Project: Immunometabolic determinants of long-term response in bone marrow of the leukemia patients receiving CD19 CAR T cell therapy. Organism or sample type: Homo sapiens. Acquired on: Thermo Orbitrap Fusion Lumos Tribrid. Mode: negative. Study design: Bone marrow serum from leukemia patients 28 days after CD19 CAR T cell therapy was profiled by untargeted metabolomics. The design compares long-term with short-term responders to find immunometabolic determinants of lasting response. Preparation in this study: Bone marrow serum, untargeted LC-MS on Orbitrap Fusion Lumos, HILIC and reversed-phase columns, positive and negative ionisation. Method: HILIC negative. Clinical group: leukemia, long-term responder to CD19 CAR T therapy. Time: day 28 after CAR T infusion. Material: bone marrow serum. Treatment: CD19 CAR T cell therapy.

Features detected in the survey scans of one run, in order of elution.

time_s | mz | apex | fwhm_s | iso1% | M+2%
391 | 101.9337 | 9.7e4 | 5 | - | -
391 | 220.9710 | 9.4e4 | 10 | - | -
391 | 142.9441 | 9.4e4 | 8 | - | -
391 | 201.9967 | 9.2e4 | 5 | - | -
391 | 277.0152 | 8.9e4 | 4 | - | -
391 | 263.0383 | 8.9e4 | 4 | - | -
391 | 323.0644 | 8.7e4 | 5 | - | -
391 | 352.1363 | 8.6e4 | 4 | - | -
391 | 221.0105 | 8.6e4 | 4 | - | -
391 | 72.0090 | 8.4e4 | 4 | - | -
391 | 121.9440 | 7.8e4 | 8 | - | -
391 | 147.0299 | 7.8e4 | 8 | - | -
392 | 194.0459 | 3.9e5 | 3 | - | -
392 | 146.9660 | 2.5e5 | 7 | - | -
392 | 223.0338 | 1.5e5 | 5 | - | -
392 | 539.2505 | 1.3e5 | 4 | 33 | -
392 | 244.0826 | 1.2e5 | 6 | - | -
392 | 174.9340 | 1.0e5 | 27 | - | -
392 | 549.3075 | 9.5e4 | 4 | 50 | -
392 | 116.0505 | 8.4e4 | 4 | - | -
392 | 148.9913 | 8.0e4 | 16 | - | -
392 | 114.0196 | 7.6e4 | 6 | - | -
393 | 314.9937 | 1.2e5 | 4 | - | -
393 | 181.0190 | 1.0e5 | 4 | - | -
393 | 285.0857 | 1.0e5 | 4 | - | -
393 | 99.0087 | 9.7e4 | 17 | - | -
393 | 257.0350 | 7.3e5 | 4 | 9 | -
393 | 288.9658 | 1.5e5 | 4 | - | -
393 | 245.9837 | 1.4e5 | 13 | - | -
393 | 356.9604 | 1.1e5 | 3 | - | -
393 | 544.2595 | 1.1e5 | 7 | 38 | -
393 | 279.0168 | 9.9e4 | 4 | - | -
393 | 201.9575 | 8.0e4 | 6 | - | -
394 | 159.9393 | 2.0e5 | 26 | - | -
394 | 227.9732 | 1.1e5 | 9 | - | -
394 | 432.9538 | 8.9e4 | 12 | - | -
394 | 115.0036 | 1.8e5 | 27 | - | -
395 | 256.0594 | 8.3e5 | 13 | 9 | 36
395 | 298.0700 | 2.9e5 | 11 | - | -
395 | 283.0787 | 2.8e5 | 5 | - | -
